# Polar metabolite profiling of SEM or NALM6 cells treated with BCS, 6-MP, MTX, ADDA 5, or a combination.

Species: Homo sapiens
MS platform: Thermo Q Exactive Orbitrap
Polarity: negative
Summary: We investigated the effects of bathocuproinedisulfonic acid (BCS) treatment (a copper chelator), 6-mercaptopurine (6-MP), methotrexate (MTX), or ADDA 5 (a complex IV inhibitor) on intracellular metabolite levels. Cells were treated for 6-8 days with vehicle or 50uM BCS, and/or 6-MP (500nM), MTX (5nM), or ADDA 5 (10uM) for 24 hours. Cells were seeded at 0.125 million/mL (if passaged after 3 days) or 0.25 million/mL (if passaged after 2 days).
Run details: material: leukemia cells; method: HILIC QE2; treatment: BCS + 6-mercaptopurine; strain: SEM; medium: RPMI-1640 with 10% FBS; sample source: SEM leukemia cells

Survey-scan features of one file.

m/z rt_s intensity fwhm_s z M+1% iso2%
147.021 141 4.7e5 7 - - -
163.053 141 4.5e5 12 - - -
161.991 141 3.2e5 6 - - -
122.009 141 3.1e5 6 - - -
446.972 141 2.7e5 4 - - -
204.079 141 2.5e5 7 - - -
136.996 141 2.4e5 7 - - -
213.974 141 2.4e5 6 - - -
175.026 141 2.4e5 9 - - -
458.068 142 5.5e5 5 1 26 -
276.012 142 3.8e5 6 2 32 -
255.060 142 3.7e5 5 - - -
400.062 142 2.2e5 5 1 27 -
199.976 142 2.3e6 6 - - -
126.997 142 2.2e6 6 - - -
125.989 142 2.0e6 4 - - -
141.984 142 1.6e6 6 - - -
334.051 142 1.6e6 6 1 14 5
222.982 142 1.5e6 5 - - -
518.052 142 1.5e6 5 1 25 -
279.992 142 1.2e6 3 - - -
560.993 142 9.2e5 3 1 30 -
176.036 142 7.5e5 6 - - -
128.994 142 7.5e5 4 - - -
127.986 142 7.2e5 4 - - -
201.974 142 7.1e5 6 - - -
527.034 142 6.1e5 4 1 17 -
503.982 142 5.7e5 3 - - -
561.149 142 4.2e5 2 1 26 -
207.013 142 4.2e5 6 - - -
428.056 142 3.0e5 5 1 12 -
260.050 142 2.9e5 13 1 9 -
177.032 142 2.7e5 12 - - -
396.034 142 2.6e5 6 - - -
206.058 142 2.6e5 9 - - -
183.104 142 2.5e5 7 - - -
157.088 142 2.5e5 12 - - -
267.062 142 2.3e5 4 - - -
443.039 142 2.0e5 3 - - -
137.073 142 1.8e5 9 - - -
146.026 142 1.8e5 10 - - -
165.998 142 1.7e5 7 - - -
561.971 142 1.6e5 7 - - -
526.166 144 1.9e5 4 1 25 -
123.058 144 1.1e6 32 - - -
143.981 144 4.5e5 6 - - -
76.988 144 4.3e5 6 - - -
73.017 144 3.1e5 6 - - -
150.045 144 2.6e5 7 - - -
475.111 145 1.9e6 5 1 22 -
136.055 145 1.4e6 6 - - -
515.982 145 1.2e6 5 1 24 -
137.037 145 1.2e6 10 - - -
117.047 145 1.0e6 4 - - -
242.013 145 5.2e5 3 - - -
497.093 145 5.0e5 3 1 30 -
547.963 145 4.3e5 4 - - -
260.028 145 4.0e5 4 - - -
108.066 145 3.8e5 6 - - -
662.061 145 2.9e5 4 - - -
172.053 145 2.9e5 7 - - -
278.013 145 2.8e5 4 1 5 -
584.111 145 2.5e5 4 1 29 -
490.882 145 2.3e5 3 - - -
253.047 145 2.2e5 5 - - -
108.046 145 2.2e5 9 - - -
107.062 147 2.0e6 7 - - -
122.026 147 6.7e5 19 - - -
105.047 147 6.7e5 9 - - -
167.047 147 5.0e5 9 - - -
129.057 147 3.6e5 10 - - -
93.046 147 3.1e5 7 - - -
140.037 147 2.2e5 15 - - -
93.035 147 1.9e5 24 - - -
135.099 148 6.6e5 4 - - -
94.030 148 5.2e5 9 - - -
222.983 148 4.8e5 3 - - -
112.042 148 4.6e5 10 - - -
106.018 148 3.9e5 7 - - -
475.111 151 1.7e6 6 - - -
306.985 151 1.4e6 6 1 15 -
515.981 151 1.1e6 3 1 23 8
333.014 151 1.1e6 5 - - -
236.003 151 9.1e5 6 - - -
661.057 151 9.1e5 3 1 30 11
591.159 151 6.7e5 6 1 30 -
242.013 151 4.9e5 6 1 13 -
245.972 151 4.5e5 6 1 2 -
290.990 151 4.0e5 6 - - -
646.988 151 2.8e5 3 1 31 -
490.881 151 2.7e5 6 - - -
335.018 151 2.5e5 3 - - -
336.977 151 2.4e5 6 - - -
620.043 151 2.3e5 6 1 16 -
277.083 151 2.2e5 3 - - -
260.050 151 2.2e5 6 1 28 -
332.006 151 2.2e5 3 - - -
260.034 151 1.9e5 14 - - -
364.986 151 1.8e5 3 - - -
147.058 153 9.8e5 13 - - -
117.047 153 6.0e5 9 - - -
135.065 153 3.0e5 7 - - -
134.050 153 2.3e5 6 - - -
91.022 154 3.3e5 16 - - -
337.991 154 3.1e5 6 - - -
220.019 154 2.3e5 9 - - -
219.176 157 2.6e5 10 - - -
76.988 157 2.4e5 6 - - -
87.003 162 2.1e6 6 - - -
222.983 162 2.1e6 3 - - -
446.972 162 6.1e5 3 - - -
461.041 162 5.1e5 3 1 22 -
86.007 162 4.2e5 6 - - -
220.019 162 2.9e5 4 - - -
134.050 162 1.9e5 7 - - -
90.010 163 2.2e5 15 - - -
73.017 165 4.4e5 6 - - -
130.042 166 8.4e5 28 - - -
413.942 166 7.6e5 6 1 14 -
133.053 166 6.2e5 21 - - -
820.575 166 6.1e5 7 1 43 -
157.053 166 6.1e5 15 - - -
247.073 166 5.9e5 4 1 13 -
171.069 166 5.0e5 15 - - -
242.177 166 4.7e5 6 - - -
261.937 166 4.6e5 6 - - -
219.078 166 4.4e5 12 - - -
272.050 166 4.4e5 6 - - -
175.064 166 4.3e5 18 - - -
162.069 166 3.9e5 28 - - -
310.003 166 3.8e5 6 1 9 -
159.069 166 3.8e5 28 - - -
160.053 166 3.6e5 16 - - -
407.002 166 3.6e5 6 1 21 -
152.048 166 3.5e5 18 - - -
164.048 166 3.4e5 12 - - -
120.022 166 3.2e5 27 - - -
519.070 166 3.1e5 6 1 37 -
189.079 166 3.0e5 19 - - -
144.058 166 2.8e5 15 - - -
177.079 166 2.8e5 18 - - -
146.037 166 2.7e5 16 - - -
187.064 166 2.6e5 13 - - -
846.592 166 2.6e5 7 - - -
161.048 166 2.6e5 19 - - -
522.083 166 2.6e5 9 1 20 -
202.074 166 2.5e5 12 - - -
146.074 166 2.5e5 9 - - -
173.048 166 2.5e5 15 - - -
410.960 166 2.4e5 6 1 26 -
552.093 166 2.4e5 6 1 30 -
191.059 166 2.3e5 12 - - -
186.079 166 2.3e5 15 - - -
204.079 166 2.2e5 7 - - -
176.048 166 2.1e5 12 - - -
750.550 166 2.1e5 7 - - -
260.050 166 1.9e5 4 - - -
135.016 166 1.9e5 15 - - -
214.074 166 1.9e5 7 - - -
548.062 166 1.8e5 7 - - -
179.059 166 1.8e5 19 - - -
174.068 166 1.8e5 24 - - -
205.074 166 1.8e5 10 - - -
193.074 166 1.7e5 15 - - -
172.064 166 1.7e5 28 - - -
426.955 166 1.7e5 6 - - -
121.001 168 2.7e6 7 - - -
138.021 168 2.4e6 10 - - -
150.003 168 1.8e6 6 - - -
164.990 168 1.6e6 6 1 6 -
147.021 168 8.4e5 7 - - -
122.009 168 7.1e5 6 - - -
126.013 168 6.6e5 10 - - -
92.025 168 6.3e5 13 - - -
161.991 168 6.2e5 6 - - -
138.003 168 5.4e5 9 - - -
136.995 168 4.1e5 6 - - -
260.028 168 4.1e5 12 - - -
170.010 168 3.8e5 15 - - -
89.024 168 2.9e5 13 - - -
74.025 168 2.8e5 13 - - -
766.545 168 2.6e5 6 - - -
181.063 168 2.5e5 13 - - -
274.003 168 2.4e5 6 - - -
135.988 168 2.3e5 4 - - -
101.061 168 2.2e5 15 - - -
178.063 168 2.1e5 15 - - -
117.021 168 2.1e5 9 - - -
266.013 168 2.0e5 6 - - -
128.010 168 2.0e5 10 - - -
118.031 168 1.7e5 6 - - -
151.011 168 1.7e5 7 - - -
446.972 169 1.1e6 6 - - -
180.989 169 6.1e5 15 - - -
220.019 169 3.2e5 7 - - -
222.983 172 1.3e6 4 - - -
107.037 172 1.2e6 6 - - -
237.052 172 8.9e5 3 - - -
97.041 172 3.8e5 15 - - -
108.021 172 3.6e5 19 - - -
138.032 172 3.0e5 13 - - -
126.032 172 1.9e5 19 - - -
222.983 176 2.4e6 3 1 7 -
237.052 176 9.6e5 3 1 13 -
140.048 176 2.3e5 19 - - -
220.019 176 2.0e5 3 - - -
366.970 181 1.3e6 12 - - -
446.972 181 1.2e6 3 1 18 8
237.052 181 8.0e5 3 1 11 -
100.040 181 4.2e5 9 - - -
220.019 181 2.9e5 3 - - -
106.997 181 2.8e5 6 - - -
101.061 181 2.6e5 15 - - -
461.041 181 2.5e5 4 - - -
90.010 184 2.8e5 10 - - -
353.050 185 3.9e5 15 - - -
107.045 185 3.9e5 6 - - -
846.593 185 2.2e5 7 - - -
176.048 187 2.3e5 7 - - -
108.005 187 1.8e5 18 - - -
265.029 187 1.7e5 12 - - -
121.031 188 1.3e6 10 - - -
446.972 188 1.2e6 4 1 21 -
199.983 188 1.1e6 18 1 9 -
237.052 188 1.0e6 4 1 9 -
339.030 188 9.7e5 7 1 14 -
129.021 188 9.7e5 6 - - -
106.997 188 3.6e5 6 - - -
209.058 188 3.3e5 16 - - -
192.031 188 2.7e5 9 - - -
76.970 188 2.3e5 21 - - -
219.042 188 2.1e5 16 - - -
224.978 188 1.6e5 4 - - -
129.057 188 1.6e5 25 - - -
397.947 190 2.4e6 5 1 17 11
122.008 190 6.3e5 15 - - -
442.933 190 4.8e5 6 - - -
407.002 190 3.9e5 7 - - -
220.019 190 3.6e5 4 - - -
413.942 190 3.1e5 13 - - -
256.047 190 2.3e5 11 - - -
512.062 190 1.7e5 12 1 26 -
446.972 193 1.2e6 3 - - -
396.999 193 7.5e5 7 1 20 -
237.052 193 6.2e5 4 - - -
220.019 193 3.1e5 4 - - -
340.014 193 3.1e5 7 1 6 -
564.004 193 2.9e5 11 - - -
202.037 193 2.6e5 13 - - -
126.970 197 2.6e6 6 - - -
222.982 197 2.4e6 3 1 8 -
110.992 197 2.2e6 6 - - -
306.985 197 1.8e6 4 - - -
490.881 197 1.3e6 7 1 22 24
259.984 197 1.3e6 3 - - -
322.980 197 1.0e6 3 1 12 -
245.972 197 4.9e5 4 - - -
96.960 197 3.2e5 10 - - -
392.986 197 3.1e5 3 - - -
260.993 197 2.9e5 3 - - -
545.044 197 2.9e5 3 - - -
72.993 197 2.4e5 10 - - -
151.995 197 2.2e5 25 - - -
220.019 197 2.2e5 4 - - -
186.079 197 2.2e5 23 - - -
199.992 197 2.0e5 22 - - -
165.998 197 2.0e5 13 - - -
137.048 197 1.9e5 6 - - -
426.907 197 1.8e5 4 - - -
115.053 197 1.8e5 13 - - -
154.967 197 1.7e5 6 - - -
197.978 197 1.7e5 6 - - -
83.025 199 2.4e6 10 - - -
107.037 199 1.2e6 16 - - -
91.030 199 1.1e6 12 - - -
136.053 199 1.0e6 16 - - -
124.053 199 8.2e5 29 - - -
95.025 199 7.2e5 13 - - -
92.025 199 6.3e5 12 - - -
96.009 199 5.5e5 13 - - -
99.020 199 5.5e5 13 - - -
86.025 199 4.8e5 28 - - -
108.021 199 4.1e5 15 - - -
113.037 199 4.1e5 12 - - -
88.004 199 4.0e5 13 - - -
123.022 199 4.0e5 25 - - -
74.025 199 3.9e5 37 - - -
150.032 199 3.4e5 15 - - -
161.048 199 2.8e5 13 - - -
178.063 199 2.4e5 16 - - -
141.032 199 2.3e5 12 - - -
173.048 199 2.2e5 18 - - -
112.042 199 2.2e5 12 - - -
191.059 199 2.1e5 10 - - -
94.030 199 2.1e5 21 - - -
93.009 199 2.1e5 12 - - -
135.022 199 2.0e5 13 - - -
165.043 199 2.0e5 13 - - -
162.032 199 2.0e5 18 - - -
176.048 199 1.9e5 12 - - -
202.074 199 1.8e5 13 - - -
205.074 199 1.7e5 13 - - -
193.074 199 1.7e5 15 - - -
237.052 200 6.6e5 3 - - -
90.010 200 3.3e5 4 - - -
397.947 203 6.0e5 8 - - -
287.997 203 3.5e5 26 - - -
442.932 203 3.1e5 7 - - -
545.044 203 1.7e5 8 - - -
138.987 204 1.5e6 7 - - -
135.031 204 8.7e5 20 - - -
237.052 204 4.6e5 7 - - -
490.881 206 9.4e5 8 - - -
820.575 206 5.0e5 7 - - -
364.061 206 3.4e5 6 - - -
274.003 206 2.4e5 4 - - -
119.063 206 2.4e5 9 - - -
337.980 206 1.7e5 7 - - -
185.084 206 1.7e5 10 - - -
222.983 207 2.1e6 7 - - -
186.005 207 6.7e5 19 - - -
396.999 207 6.7e5 4 1 18 -
378.988 209 2.8e6 8 1 15 -
461.908 209 7.8e5 8 - - -
446.972 209 7.4e5 6 - - -
426.702 209 2.4e5 7 - - -
107.037 212 1.8e6 7 - - -
148.053 212 1.5e6 9 - - -
290.979 212 1.5e6 19 - - -
136.053 212 1.4e6 7 - - -
98.025 212 1.3e6 9 - - -
122.037 212 1.3e6 9 - - -
121.053 212 1.1e6 26 - - -
111.021 212 9.8e5 9 - - -
95.025 212 9.5e5 9 - - -
82.041 212 8.9e5 10 - - -
125.037 212 8.5e5 9 - - -
383.966 212 7.4e5 10 - - -
107.026 212 6.7e5 9 - - -
89.024 212 6.5e5 28 - - -
113.037 212 6.3e5 7 - - -
152.048 212 6.1e5 10 - - -
97.041 212 5.8e5 7 - - -
139.053 212 5.5e5 10 - - -
117.021 212 5.4e5 31 - - -
237.052 212 4.8e5 11 - - -
153.032 212 4.7e5 7 - - -
114.021 212 4.7e5 9 - - -
179.058 212 4.6e5 7 - - -
138.032 212 4.5e5 7 - - -
96.960 212 4.4e5 7 - - -
126.021 212 4.3e5 10 - - -
140.048 212 4.3e5 9 - - -
138.069 212 3.5e5 26 - - -
127.053 212 3.3e5 6 - - -
168.998 212 3.2e5 16 - - -
108.058 212 3.1e5 7 - - -
242.177 212 2.7e5 10 - - -
462.900 212 2.7e5 11 - - -
176.048 212 2.6e5 6 - - -
286.057 212 2.6e5 10 - - -
165.079 212 2.3e5 6 - - -
129.032 212 2.3e5 7 - - -
161.010 212 2.1e5 16 - - -
190.063 212 2.0e5 6 - - -
443.095 212 1.8e5 22 - - -
151.053 213 1.5e6 19 - - -
132.058 213 1.5e6 26 - - -
134.037 213 1.0e6 28 - - -
120.058 213 8.5e5 47 - - -
163.064 213 8.2e5 26 - - -
175.026 213 7.8e5 15 - - -
133.053 213 7.3e5 28 - - -
145.053 213 7.1e5 28 - - -
110.037 213 6.9e5 9 - - -
130.042 213 6.8e5 34 - - -
118.043 213 6.8e5 29 - - -
85.004 213 6.6e5 44 - - -
131.038 213 5.9e5 28 - - -
163.053 213 5.9e5 10 - - -
171.069 213 5.8e5 25 - - -
175.064 213 5.7e5 10 - - -
152.000 213 5.7e5 19 - - -
110.026 213 5.6e5 10 - - -
166.063 213 5.2e5 7 - - -
157.053 213 5.0e5 26 - - -
164.048 213 4.6e5 9 - - -
161.991 213 4.5e5 12 - - -
147.069 213 4.4e5 28 - - -
160.053 213 4.1e5 25 - - -
189.079 213 4.0e5 25 - - -
147.058 213 3.8e5 19 - - -
209.003 213 3.8e5 13 - - -
149.048 213 3.5e5 16 - - -
146.037 213 3.4e5 13 - - -
140.000 213 3.3e5 16 - - -
187.063 213 3.3e5 12 - - -
177.079 213 3.3e5 13 - - -
191.058 213 2.9e5 9 - - -
144.058 213 2.9e5 28 - - -
